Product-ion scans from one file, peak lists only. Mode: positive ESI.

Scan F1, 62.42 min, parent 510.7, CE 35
  395.4/12.5
  420.1/11.0
  439.6/9.8
  466.8/13.2
  468.5/57.5
  469.7/12.5
  492.5/16.4
  493.3/21.9
  494.7/37.6
  495.3/22.2
  496.3/9.6
  498.8/62.3
  500.7/100.0
  501.6/65.3

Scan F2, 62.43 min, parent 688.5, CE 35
  612.7/11.8
  620.8/11.4
  668.2/17.6
  669.3/14.4
  670.4/17.6
  671.6/26.0
  672.2/15.6
  672.8/27.2
  673.7/11.5
  674.7/44.0
  676.0/100.0
  677.2/17.6
  679.1/79.7
  680.4/11.9

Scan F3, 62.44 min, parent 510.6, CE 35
  382.5/12.7
  436.9/18.6
  438.2/11.7
  466.2/12.6
  467.1/22.1
  468.6/48.7
  492.4/29.0
  493.4/26.9
  494.8/57.6
  498.7/61.5
  500.1/40.1
  500.9/100.0
  501.8/30.1
  502.5/14.5

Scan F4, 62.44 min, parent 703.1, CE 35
  631.8/15.1
  641.9/20.1
  644.6/16.7
  657.9/40.9
  683.1/39.2
  685.3/26.8
  687.2/72.7
  688.7/18.1
  689.6/100.0
  690.3/74.3
  691.0/32.0
  691.7/78.9
  693.2/28.5
  694.2/57.9

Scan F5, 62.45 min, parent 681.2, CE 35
  615.6/8.1
  636.2/9.3
  660.9/14.6
  661.6/8.7
  662.5/11.3
  663.5/15.3
  664.6/25.5
  665.5/36.1
  666.6/7.6
  667.6/38.1
  668.5/100.0
  669.8/28.2
  671.4/22.7
  672.2/48.3

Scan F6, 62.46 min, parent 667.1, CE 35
  595.4/8.0
  601.1/7.8
  605.6/12.3
  607.6/8.2
  608.8/11.7
  621.9/13.6
  646.4/13.6
  647.2/11.2
  649.2/15.2
  651.2/54.2
  653.7/89.0
  654.8/13.8
  655.6/55.4
  658.1/100.0

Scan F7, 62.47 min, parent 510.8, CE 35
  438.5/23.6
  444.3/15.4
  467.5/13.2
  468.8/42.5
  492.3/25.4
  493.3/16.2
  494.4/25.8
  496.0/24.0
  496.9/17.5
  497.6/11.9
  498.7/20.5
  499.9/32.4
  501.8/100.0
  510.9/14.4

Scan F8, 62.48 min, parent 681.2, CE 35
  619.8/11.5
  622.8/13.8
  636.3/7.9
  661.2/17.8
  662.7/9.4
  663.6/20.6
  664.6/28.4
  665.6/53.9
  667.0/22.5
  668.1/100.0
  668.8/77.2
  669.7/39.8
  671.6/53.1
  672.5/40.4

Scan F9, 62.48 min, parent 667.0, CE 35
  587.9/12.2
  591.1/11.7
  595.6/13.6
  607.8/10.6
  608.7/19.5
  622.3/10.6
  625.2/11.1
  646.4/12.8
  648.5/11.8
  650.7/20.9
  651.3/33.6
  653.7/97.7
  655.5/61.5
  658.0/100.0

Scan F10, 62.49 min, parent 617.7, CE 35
  308.4/28.4
  447.4/58.1
  448.4/23.6
  479.7/24.1
  480.3/26.0
  536.2/21.9
  574.2/21.3
  599.7/100.0
  600.6/45.3
  602.0/63.0
  602.7/37.4
  605.3/36.5
  607.0/75.3
  608.1/68.7

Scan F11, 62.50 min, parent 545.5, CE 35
  481.2/12.8
  501.3/26.5
  502.6/18.5
  526.9/18.1
  527.7/28.7
  528.6/26.6
  530.8/26.8
  531.6/30.0
  532.5/79.2
  534.6/100.0
  535.5/27.8
  536.1/87.6
  536.9/12.8
  538.0/24.9

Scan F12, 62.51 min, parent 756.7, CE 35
  288.2/100.0
  365.1/16.3
  469.2/10.3
  475.5/65.1
  485.3/14.3
  497.3/28.2
  565.5/17.4
  621.8/12.3
  661.5/11.0
  665.6/28.3
  671.7/28.6
  673.5/22.0
  738.4/14.9
  739.4/24.5

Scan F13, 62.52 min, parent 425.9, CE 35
  334.7/17.0
  352.4/11.2
  367.8/15.6
  381.0/18.3
  381.8/100.0
  399.6/60.0
  407.1/16.6
  408.2/31.7
  409.1/15.6
  414.1/12.2
  415.7/10.3
  416.9/12.5
  420.7/10.1
  425.8/18.4

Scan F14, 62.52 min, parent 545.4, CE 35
  480.9/10.1
  500.8/15.2
  501.5/14.2
  502.8/19.3
  524.9/9.6
  527.5/34.4
  528.5/18.5
  529.4/22.9
  531.8/33.5
  532.5/78.9
  533.7/17.8
  534.6/100.0
  536.0/93.2
  537.8/18.1

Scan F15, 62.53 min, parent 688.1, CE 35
  629.8/11.8
  643.7/11.0
  647.0/9.3
  668.0/27.6
  669.9/17.1
  670.8/13.2
  671.7/17.9
  672.4/31.7
  674.6/75.9
  675.6/100.0
  676.5/37.5
  678.3/35.5
  679.1/52.2
  680.0/13.7

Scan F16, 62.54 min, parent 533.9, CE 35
  490.2/21.4
  492.0/15.3
  512.9/11.8
  513.6/22.6
  515.0/14.5
  516.1/37.4
  517.2/30.2
  518.8/15.6
  519.7/15.0
  521.1/100.0
  522.7/28.7
  523.5/83.1
  524.7/91.0
  526.7/20.5

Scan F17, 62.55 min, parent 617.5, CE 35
  308.4/63.1
  389.3/17.7
  447.4/80.5
  448.5/19.9
  480.0/58.1
  507.4/12.7
  536.5/51.3
  573.7/25.6
  599.4/100.0
  601.0/36.7
  602.1/53.5
  605.1/33.0
  606.9/78.2
  608.3/46.9

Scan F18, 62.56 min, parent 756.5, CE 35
  288.2/100.0
  365.2/13.9
  475.4/53.9
  485.4/10.6
  497.5/21.7
  565.4/14.9
  571.3/10.4
  622.0/13.3
  661.5/12.1
  665.4/25.7
  671.5/18.6
  673.4/22.2
  738.9/27.4
  739.5/10.2

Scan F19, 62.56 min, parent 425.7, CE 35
  334.9/82.5
  352.4/33.4
  361.3/16.1
  365.5/13.3
  368.0/13.0
  381.0/29.7
  381.9/100.0
  397.0/15.1
  399.5/68.2
  407.1/25.0
  408.1/23.8
  413.8/24.5
  416.7/28.7
  426.0/43.6

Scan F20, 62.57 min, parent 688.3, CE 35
  609.3/16.1
  612.4/14.9
  625.4/19.1
  644.3/18.4
  668.8/16.5
  670.0/22.1
  671.4/28.3
  672.5/32.8
  673.6/13.3
  674.3/35.8
  675.4/91.6
  676.4/43.1
  678.9/100.0
  679.8/26.5

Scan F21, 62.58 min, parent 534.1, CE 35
  490.7/16.6
  491.6/13.2
  513.6/23.8
  514.4/10.6
  516.5/32.1
  517.7/29.8
  518.7/14.3
  521.0/95.0
  521.7/50.4
  522.5/29.5
  523.3/66.3
  524.0/23.8
  524.7/100.0
  526.0/15.0

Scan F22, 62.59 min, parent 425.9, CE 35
  307.5/15.2
  354.3/15.8
  364.0/25.2
  367.7/14.4
  381.7/100.0
  382.7/21.1
  385.3/16.6
  397.3/38.7
  398.7/17.4
  399.7/61.2
  407.6/47.3
  408.4/35.4
  416.4/41.8
  425.8/26.7

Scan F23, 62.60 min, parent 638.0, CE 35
  496.8/13.5
  563.2/16.9
  564.3/17.9
  594.8/18.1
  596.1/13.1
  619.3/26.0
  620.0/12.5
  620.6/20.3
  621.5/14.3
  622.9/100.0
  625.4/21.7
  626.4/22.5
  627.3/14.0
  628.6/40.4

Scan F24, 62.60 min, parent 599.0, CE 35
  478.2/16.4
  521.3/15.0
  524.4/29.8
  525.9/17.1
  540.3/22.6
  554.2/33.4
  578.9/31.9
  581.3/56.3
  583.0/50.1
  584.4/22.8
  587.0/56.4
  588.2/39.7
  589.5/100.0
  590.4/18.0

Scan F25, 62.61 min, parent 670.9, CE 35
  591.7/6.8
  596.2/6.8
  599.5/5.0
  612.2/20.9
  629.1/7.6
  650.6/8.3
  652.6/10.0
  653.9/12.6
  654.7/8.3
  655.4/10.6
  656.4/9.5
  657.2/36.6
  658.8/37.9
  661.6/100.0

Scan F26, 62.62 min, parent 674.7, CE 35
  583.3/19.9
  608.8/25.9
  610.0/19.2
  611.6/31.1
  614.9/51.1
  616.1/23.2
  656.6/24.3
  657.4/36.4
  658.9/48.5
  661.0/65.3
  662.2/56.6
  663.1/56.1
  665.2/100.0
  666.1/20.6

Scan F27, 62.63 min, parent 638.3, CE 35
  567.5/23.3
  573.5/30.0
  594.2/22.8
  595.1/18.7
  620.0/28.1
  621.5/43.6
  622.4/57.4
  623.2/100.0
  624.1/31.7
  625.9/84.7
  626.9/26.6
  628.1/55.0
  629.0/19.7
  630.1/18.9

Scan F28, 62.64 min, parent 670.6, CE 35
  587.3/11.2
  591.7/11.2
  612.0/8.8
  628.9/11.7
  650.4/8.3
  652.2/16.7
  653.1/9.8
  654.7/39.1
  655.8/14.0
  657.0/34.2
  657.8/23.5
  658.9/45.0
  661.0/22.3
  661.6/100.0

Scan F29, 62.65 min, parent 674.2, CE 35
  597.1/7.3
  602.7/7.3
  612.4/11.6
  615.7/14.5
  629.2/7.2
  653.9/10.8
  655.8/17.5
  656.9/11.7
  658.0/22.3
  659.3/7.1
  660.3/19.8
  660.9/24.7
  662.1/35.5
  665.0/100.0

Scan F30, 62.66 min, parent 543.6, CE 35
  428.0/52.2
  478.8/47.7
  480.9/55.6
  484.2/67.3
  499.1/51.8
  500.0/50.0
  501.6/48.3
  524.9/100.0
  525.8/56.1
  527.3/48.5
  528.2/42.7
  531.8/66.5
  533.8/92.9
  534.7/57.4

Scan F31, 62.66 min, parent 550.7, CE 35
  258.2/6.2
  510.2/6.9
  530.2/7.1
  531.2/19.6
  532.6/11.2
  533.4/10.6
  534.2/18.3
  535.0/30.8
  536.2/14.1
  538.2/81.7
  539.1/18.4
  540.4/77.1
  541.7/100.0
  543.0/9.4

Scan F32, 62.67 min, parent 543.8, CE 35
  431.5/26.2
  450.8/23.7
  475.6/21.3
  480.9/100.0
  481.9/24.1
  486.0/26.0
  525.3/29.5
  526.3/68.4
  528.0/53.4
  531.5/38.9
  532.3/32.0
  533.0/24.7
  533.9/55.8
  534.7/48.0

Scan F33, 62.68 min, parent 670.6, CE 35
  608.3/8.2
  612.2/6.6
  625.6/14.3
  626.8/13.5
  650.4/25.5
  652.4/10.0
  653.2/6.8
  654.4/45.8
  655.2/7.0
  656.4/14.1
  657.2/71.7
  658.8/62.2
  660.3/6.2
  661.5/100.0

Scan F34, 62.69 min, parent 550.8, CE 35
  490.1/9.9
  491.4/21.6
  532.5/26.0
  533.7/14.6
  534.6/32.8
  535.5/12.4
  536.7/19.3
  537.6/20.9
  538.3/59.5
  539.3/11.2
  540.4/100.0
  541.8/78.3
  543.1/15.0
  543.8/14.3

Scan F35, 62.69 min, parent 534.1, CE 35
  471.2/11.4
  513.2/12.8
  514.0/26.2
  515.5/20.1
  516.4/18.6
  517.4/37.5
  518.4/21.4
  519.9/31.6
  521.5/100.0
  522.9/41.2
  523.7/86.9
  524.7/96.1
  525.6/22.6
  526.8/15.9

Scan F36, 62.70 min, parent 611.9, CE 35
  415.9/59.6
  447.3/57.1
  458.4/73.2
  472.1/66.3
  472.9/27.2
  500.1/87.9
  506.0/28.2
  528.9/100.0
  591.7/50.5
  597.4/51.7
  599.9/75.0
  600.9/39.3
  601.9/74.1
  603.0/28.8

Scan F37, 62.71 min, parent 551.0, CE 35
  479.8/8.7
  506.5/9.7
  532.5/13.6
  533.8/18.1
  534.5/13.8
  535.2/17.7
  535.9/9.0
  536.9/10.4
  538.3/69.5
  539.2/23.6
  540.5/82.5
  541.7/100.0
  542.4/17.8
  543.5/13.9

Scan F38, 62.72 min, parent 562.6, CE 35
  518.4/11.9
  519.1/16.9
  520.6/11.8
  543.4/15.9
  544.3/15.3
  545.4/11.3
  546.4/47.6
  547.6/27.8
  548.5/14.1
  550.0/100.0
  551.0/33.9
  552.1/72.9
  553.5/84.7
  554.5/12.4

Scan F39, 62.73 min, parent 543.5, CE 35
  420.1/14.6
  475.2/21.3
  480.8/100.0
  483.2/9.7
  484.3/15.0
  498.3/18.9
  499.2/33.4
  500.1/11.4
  523.5/9.4
  525.1/19.6
  531.5/74.2
  532.4/12.3
  533.6/42.4
  534.8/24.1

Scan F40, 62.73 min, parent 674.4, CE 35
  590.9/7.9
  595.2/6.6
  608.3/6.1
  615.8/13.6
  629.5/9.6
  630.5/6.9
  653.8/13.7
  654.6/6.3
  656.5/7.5
  658.2/30.3
  660.7/80.8
  661.9/13.8
  662.7/42.1
  665.1/100.0

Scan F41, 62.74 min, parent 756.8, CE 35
  271.3/4.5
  288.1/100.0
  665.3/4.8
  712.8/15.9
  736.6/7.3
  738.5/25.3
  739.4/13.4
  740.7/18.9
  741.4/7.0
  742.6/10.6
  743.4/6.2
  744.6/14.6
  747.5/4.3

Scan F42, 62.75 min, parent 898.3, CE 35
  447.4/20.9
  633.6/12.2
  690.6/36.4
  691.5/6.4
  759.6/4.7
  774.4/10.0
  775.7/4.5
  777.6/100.0
  778.5/18.0
  880.0/15.2
  880.7/21.5
  884.3/4.1
  887.4/6.7
  890.6/7.8

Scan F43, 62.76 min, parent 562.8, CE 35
  448.4/25.2
  451.2/17.2
  498.8/19.7
  499.8/21.5
  505.2/18.4
  518.4/51.0
  542.9/21.9
  545.4/41.0
  546.1/35.9
  549.3/60.9
  550.3/95.2
  551.2/26.9
  552.3/100.0
  553.5/84.2

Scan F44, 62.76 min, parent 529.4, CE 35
  484.9/42.5
  485.8/43.3
  486.9/26.0
  511.2/49.8
  512.7/88.6
  513.6/30.0
  514.2/27.3
  515.0/38.7
  515.9/29.4
  517.1/61.1
  518.0/35.7
  519.1/32.9
  520.1/100.0
  522.0/35.8

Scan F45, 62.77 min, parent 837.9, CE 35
  419.4/16.1
  506.4/56.2
  569.1/23.8
  606.6/16.6
  622.1/21.3
  626.2/20.5
  635.2/100.0
  678.7/20.1
  699.6/32.1
  743.6/21.1
  756.3/18.7
  819.6/38.1
  820.3/29.6
  825.7/43.4

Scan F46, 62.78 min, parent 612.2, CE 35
  415.9/36.7
  447.4/41.2
  458.3/38.1
  472.4/75.0
  499.8/34.5
  500.4/24.7
  529.1/100.0
  591.7/32.6
  597.3/46.6
  599.9/38.5
  600.7/54.8
  601.6/39.5
  602.3/31.9
  603.1/27.3

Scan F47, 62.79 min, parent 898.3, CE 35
  447.4/21.8
  633.5/12.6
  690.5/39.2
  691.5/8.4
  759.5/5.9
  760.6/4.5
  774.3/12.5
  777.5/100.0
  778.5/26.0
  830.6/4.1
  880.3/41.2
  881.2/4.7
  887.5/8.3
  890.6/10.2

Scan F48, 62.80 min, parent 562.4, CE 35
  504.8/12.9
  517.8/19.4
  518.8/11.6
  519.9/12.1
  542.0/16.4
  544.7/10.1
  545.5/16.6
  546.8/13.6
  549.0/17.1
  549.9/98.1
  550.9/39.9
  552.1/100.0
  553.5/63.6
  554.6/18.6

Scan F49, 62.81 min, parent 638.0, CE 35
  557.1/28.7
  566.4/29.5
  567.8/30.0
  593.3/33.2
  594.3/50.2
  617.6/37.2
  619.6/77.0
  620.5/58.3
  621.7/55.1
  622.8/100.0
  625.9/57.0
  626.8/33.6
  627.8/38.0
  629.2/60.6

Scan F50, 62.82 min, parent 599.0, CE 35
  458.3/31.6
  524.7/43.1
  540.2/23.0
  555.2/47.4
  556.2/30.7
  579.8/23.9
  580.7/57.5
  581.4/24.6
  582.4/46.1
  586.9/100.0
  588.0/41.1
  589.0/26.1
  590.0/49.0
  590.8/25.9

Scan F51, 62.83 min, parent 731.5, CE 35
  658.2/10.0
  670.0/14.3
  672.3/7.7
  686.8/10.6
  711.7/5.8
  713.3/19.9
  714.5/21.3
  716.1/44.0
  717.4/5.9
  718.4/100.0
  719.3/15.4
  720.0/23.4
  721.8/13.3
  722.4/13.0

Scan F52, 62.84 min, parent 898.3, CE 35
  447.5/23.1
  633.5/13.2
  690.6/35.6
  691.6/8.1
  759.6/4.8
  774.5/9.1
  775.5/4.9
  777.5/100.0
  778.5/23.7
  880.1/17.6
  880.7/23.2
  887.5/7.5
  890.6/7.8

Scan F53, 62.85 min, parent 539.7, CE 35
  464.9/32.4
  477.4/54.7
  495.1/33.9
  495.9/54.2
  520.0/55.5
  521.4/77.8
  522.4/68.0
  523.2/31.3
  524.2/30.2
  525.3/54.8
  528.0/100.0
  528.9/70.6
  529.9/79.8
  530.7/83.3

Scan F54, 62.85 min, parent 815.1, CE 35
  572.8/22.7
  603.6/18.9
  620.9/11.0
  621.6/14.5
  629.7/59.3
  686.0/12.9
  686.7/34.6
  721.2/17.3
  729.5/50.4
  730.2/100.0
  796.9/20.2
  797.6/22.4
  798.2/13.5
  805.9/18.2

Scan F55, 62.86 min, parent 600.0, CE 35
  447.3/68.1
  448.3/34.6
  555.1/34.0
  556.8/29.5
  581.6/54.5
  582.5/29.8
  583.6/58.8
  584.7/56.0
  586.5/20.9
  587.4/100.0
  588.1/69.5
  589.4/52.8
  590.3/76.8
  591.3/55.8

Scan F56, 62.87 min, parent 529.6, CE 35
  397.6/36.1
  456.6/32.8
  485.0/76.9
  486.3/57.6
  487.5/33.4
  510.3/46.1
  511.3/96.1
  512.3/76.2
  513.1/34.1
  517.3/65.9
  518.7/53.7
  519.6/62.8
  520.3/100.0
  521.4/35.4

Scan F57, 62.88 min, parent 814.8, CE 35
  354.2/8.1
  467.3/8.4
  468.4/9.0
  485.3/7.5
  572.7/17.5
  603.6/15.7
  621.2/21.8
  629.7/55.4
  686.2/30.8
  720.9/9.4
  729.9/100.0
  796.8/17.9
  797.7/22.8
  806.1/13.1

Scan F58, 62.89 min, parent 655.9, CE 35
  539.8/31.8
  583.2/27.6
  588.5/28.7
  591.4/27.5
  593.0/38.7
  611.2/72.4
  637.1/80.1
  637.7/46.6
  638.4/68.7
  639.6/54.9
  640.5/100.0
  642.3/54.8
  643.7/96.9
  646.5/34.0

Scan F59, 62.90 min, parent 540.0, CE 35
  473.2/20.1
  478.7/20.4
  481.7/23.3
  521.4/27.4
  522.1/50.9
  523.4/59.0
  524.4/32.9
  526.0/33.1
  526.9/24.7
  528.1/45.2
  529.1/100.0
  530.4/94.4
  531.4/22.8
  532.3/36.7

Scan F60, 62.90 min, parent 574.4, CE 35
  507.5/30.0
  508.4/15.9
  517.6/16.0
  532.2/23.5
  556.1/100.0
  557.1/36.3
  558.3/52.3
  560.2/43.7
  562.3/76.0
  563.7/33.1
  564.6/67.2
  565.5/59.2
  566.3/28.9
  570.2/17.3

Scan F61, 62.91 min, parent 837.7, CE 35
  332.3/16.9
  419.3/24.5
  506.3/64.8
  606.3/17.3
  622.1/21.4
  635.1/100.0
  669.9/22.4
  699.4/36.9
  743.4/21.3
  755.8/31.1
  764.5/20.3
  819.7/70.8
  825.7/90.2
  828.1/16.2

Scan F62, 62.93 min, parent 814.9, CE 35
  354.2/10.6
  572.7/22.6
  603.5/19.9
  621.2/12.1
  629.5/24.9
  630.2/25.6
  686.4/35.5
  721.2/19.1
  729.8/100.0
  730.6/11.5
  742.7/8.0
  797.0/17.4
  797.7/19.2
  805.9/17.3

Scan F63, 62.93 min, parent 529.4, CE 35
  444.3/19.2
  457.4/20.1
  484.8/41.3
  502.5/22.4
  510.8/21.4
  511.4/25.6
  512.7/37.5
  513.5/19.4
  515.2/27.7
  517.4/47.2
  518.1/20.0
  519.7/100.0
  520.5/35.1
  529.7/30.8

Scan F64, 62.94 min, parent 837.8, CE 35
  372.3/20.9
  506.5/60.9
  613.1/27.7
  622.0/34.0
  635.3/100.0
  636.5/21.0
  670.0/21.0
  679.4/23.5
  699.4/36.8
  700.1/16.9
  755.8/22.6
  764.4/17.3
  819.8/85.3
  825.8/71.3

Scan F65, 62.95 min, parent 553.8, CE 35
  483.4/37.2
  484.6/33.7
  509.1/50.7
  510.9/32.3
  533.5/33.0
  535.1/100.0
  536.0/73.7
  537.0/56.0
  538.2/49.6
  541.4/86.5
  542.1/57.5
  543.4/37.5
  544.2/61.2
  544.9/60.1

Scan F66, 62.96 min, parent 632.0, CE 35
  517.6/28.0
  561.3/22.5
  566.7/43.9
  575.3/31.3
  613.4/63.2
  614.4/90.1
  615.7/33.4
  616.9/100.0
  617.8/22.4
  619.3/27.2
  620.5/46.9
  621.3/47.6
  622.4/68.4
  623.5/27.4

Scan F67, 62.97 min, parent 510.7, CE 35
  420.4/18.2
  438.7/18.5
  452.4/18.0
  466.1/16.2
  468.9/40.5
  491.6/17.9
  493.4/25.1
  494.9/19.7
  496.6/27.7
  497.5/14.8
  499.0/54.3
  500.8/75.0
  501.6/100.0
  502.5/36.7

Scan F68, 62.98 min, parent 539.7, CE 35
  450.0/22.7
  466.1/23.9
  472.6/24.3
  478.2/31.0
  479.8/23.2
  497.8/44.7
  499.6/26.8
  519.5/24.9
  521.1/80.3
  522.2/37.7
  524.2/52.4
  529.0/100.0
  530.8/37.6
  532.0/28.6

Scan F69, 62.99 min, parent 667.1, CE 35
  608.1/9.1
  608.9/8.7
  621.6/9.7
  622.4/7.4
  623.3/9.7
  646.8/10.4
  647.5/7.9
  649.5/14.8
  650.6/7.7
  651.3/49.6
  653.8/100.0
  655.6/72.5
  657.5/9.3
  658.1/88.1

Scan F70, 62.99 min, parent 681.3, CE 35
  620.3/10.4
  623.0/6.5
  635.8/6.9
  636.8/6.2
  661.1/14.1
  663.3/11.9
  664.3/16.3
  665.2/19.5
  665.9/16.0
  667.0/11.9
  668.4/100.0
  669.8/28.2
  671.6/17.0
  672.4/28.1

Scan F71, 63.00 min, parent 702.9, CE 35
  640.3/8.1
  657.6/8.6
  682.3/15.5
  683.8/8.9
  685.6/22.6
  686.4/10.4
  687.3/41.5
  688.4/17.0
  689.0/10.5
  689.9/100.0
  690.9/12.7
  691.6/26.6
  693.1/23.8
  693.8/26.5

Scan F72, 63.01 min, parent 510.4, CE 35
  420.0/9.2
  432.6/10.0
  466.1/11.4
  467.1/10.3
  468.4/18.2
  492.0/16.5
  493.1/13.8
  494.0/11.4
  494.8/57.6
  496.3/8.0
  498.8/37.8
  499.6/18.2
  500.9/100.0
  501.8/26.3

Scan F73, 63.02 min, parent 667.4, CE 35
  605.7/7.8
  608.9/14.5
  621.7/8.2
  622.3/6.7
  623.1/8.0
  624.1/6.1
  646.8/10.9
  647.5/15.9
  649.5/7.8
  651.4/55.2
  654.0/100.0
  655.7/65.7
  657.8/33.7
  658.4/59.3

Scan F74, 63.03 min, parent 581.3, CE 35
  425.4/26.4
  510.0/16.3
  521.4/43.1
  537.0/20.3
  562.1/18.7
  563.4/94.2
  564.2/24.4
  566.0/19.3
  567.5/16.9
  568.8/61.9
  569.9/23.8
  570.8/37.5
  571.8/100.0
  572.8/24.7

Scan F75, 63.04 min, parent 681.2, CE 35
  619.8/9.5
  622.8/9.3
  661.0/15.0
  662.5/7.5
  663.5/15.0
  664.5/13.2
  665.3/28.9
  666.5/7.6
  667.2/12.0
  668.5/100.0
  669.6/23.0
  671.2/15.4
  672.1/31.5

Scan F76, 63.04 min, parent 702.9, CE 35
  631.6/6.2
  641.5/10.1
  657.7/20.6
  658.7/6.3
  682.8/14.2
  684.0/10.2
  685.6/16.7
  686.4/18.2
  687.3/24.2
  688.3/16.9
  689.8/100.0
  691.5/37.7
  693.3/28.3
  694.0/24.6

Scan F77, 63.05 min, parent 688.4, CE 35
  609.7/9.7
  630.1/9.6
  643.0/8.9
  644.1/12.5
  668.5/18.6
  669.2/11.1
  671.8/13.3
  672.7/41.3
  674.8/20.0
  675.5/100.0
  676.4/8.7
  677.0/41.7
  678.6/14.1
  679.5/34.2

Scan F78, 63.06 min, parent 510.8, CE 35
  356.0/4.4
  395.4/4.6
  426.4/7.2
  436.7/5.6
  467.2/4.8
  468.6/54.2
  469.5/4.5
  492.8/14.6
  494.8/44.5
  495.6/7.0
  498.9/25.7
  499.7/8.1
  500.9/100.0
  502.0/20.4

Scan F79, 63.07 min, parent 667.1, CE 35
  588.6/7.0
  605.9/8.5
  607.4/9.8
  608.6/12.5
  621.9/8.6
  626.2/8.4
  646.6/10.2
  649.2/8.8
  650.1/9.5
  651.0/41.5
  653.7/76.1
  655.5/48.8
  658.0/100.0
  658.8/6.9

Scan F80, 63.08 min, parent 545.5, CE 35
  482.1/32.4
  502.3/7.7
  503.1/9.0
  524.6/5.6
  525.4/6.4
  526.7/7.1
  527.6/24.0
  529.0/16.3
  531.2/14.8
  532.1/10.0
  532.8/48.3
  534.7/100.0
  536.2/39.7
  538.0/7.2

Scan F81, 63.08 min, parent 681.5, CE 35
  615.6/8.9
  620.0/18.1
  623.0/10.3
  636.4/14.3
  637.6/11.2
  661.2/21.0
  663.4/12.9
  664.8/9.9
  665.5/51.7
  667.9/68.3
  668.8/50.5
  669.8/64.4
  672.1/100.0
  673.1/13.6

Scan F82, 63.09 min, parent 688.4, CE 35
  605.2/8.2
  627.2/9.6
  642.3/8.3
  643.4/7.7
  668.5/24.7
  669.2/10.7
  671.0/9.6
  672.4/23.5
  673.1/24.6
  674.6/18.6
  675.4/100.0
  677.0/45.8
  678.5/12.7
  679.4/48.4

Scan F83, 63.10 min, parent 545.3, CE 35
  482.1/53.4
  501.1/13.9
  503.0/15.7
  526.5/13.4
  527.6/35.1
  529.0/12.6
  530.2/9.3
  531.2/25.5
  532.0/16.3
  532.7/78.8
  534.5/100.0
  536.0/82.7
  537.0/11.2
  538.0/12.4

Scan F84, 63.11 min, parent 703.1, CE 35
  644.6/13.0
  657.7/18.4
  661.1/16.1
  682.5/19.4
  684.5/18.5
  685.8/19.8
  686.7/15.4
  687.3/41.9
  688.4/21.1
  689.4/100.0
  690.4/52.9
  691.4/69.6
  693.2/49.3
  694.0/76.1

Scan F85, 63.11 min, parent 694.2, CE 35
  580.9/5.3
  584.6/6.1
  649.5/9.0
  674.5/12.9
  675.9/26.8
  676.7/24.2
  677.8/46.6
  678.7/41.8
  679.4/25.4
  680.9/37.7
  681.8/100.0
  682.9/13.5
  684.6/23.1
  685.5/21.4

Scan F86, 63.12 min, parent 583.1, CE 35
  394.0/49.8
  498.5/32.2
  508.1/31.2
  510.9/54.2
  538.5/35.7
  564.6/100.0
  565.5/59.0
  567.0/73.7
  568.4/40.2
  570.5/76.5
  571.3/34.5
  572.5/72.5
  573.3/91.0
  574.4/78.3

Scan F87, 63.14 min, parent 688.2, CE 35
  609.7/11.2
  643.4/13.3
  644.8/11.1
  667.7/11.5
  668.5/43.9
  671.3/14.9
  672.2/35.2
  672.9/25.5
  674.1/14.5
  674.9/35.2
  675.5/100.0
  677.0/58.1
  678.4/14.2
  679.4/33.4

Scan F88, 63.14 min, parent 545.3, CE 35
  475.7/15.6
  481.0/15.1
  482.0/49.1
  501.2/35.3
  502.0/24.0
  525.5/25.8
  527.3/27.2
  530.9/28.8
  532.3/27.6
  533.0/100.0
  534.5/63.8
  535.3/29.6
  536.0/42.0
  537.0/15.6

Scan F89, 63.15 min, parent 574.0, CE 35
  516.0/46.3
  529.1/30.4
  530.0/24.2
  553.8/26.5
  554.5/19.6
  555.4/96.5
  556.5/54.8
  557.4/49.5
  558.3/38.3
  559.3/41.6
  561.7/75.2
  563.3/56.9
  564.6/100.0
  567.9/21.7

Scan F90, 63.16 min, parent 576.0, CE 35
  345.4/70.7
  460.4/63.4
  505.4/21.8
  532.1/27.1
  557.5/100.0
  558.5/82.1
  559.5/63.1
  560.3/26.0
  561.1/23.8
  562.3/27.1
  563.9/71.7
  566.3/88.4
  567.6/70.7
  575.6/23.0

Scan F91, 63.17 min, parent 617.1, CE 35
  308.2/38.3
  447.5/82.3
  479.8/42.3
  572.1/33.6
  598.6/30.7
  599.6/92.6
  600.5/67.3
  601.6/97.9
  602.3/39.8
  603.6/48.1
  604.9/100.0
  606.8/98.2
  607.7/49.6
  608.6/92.6
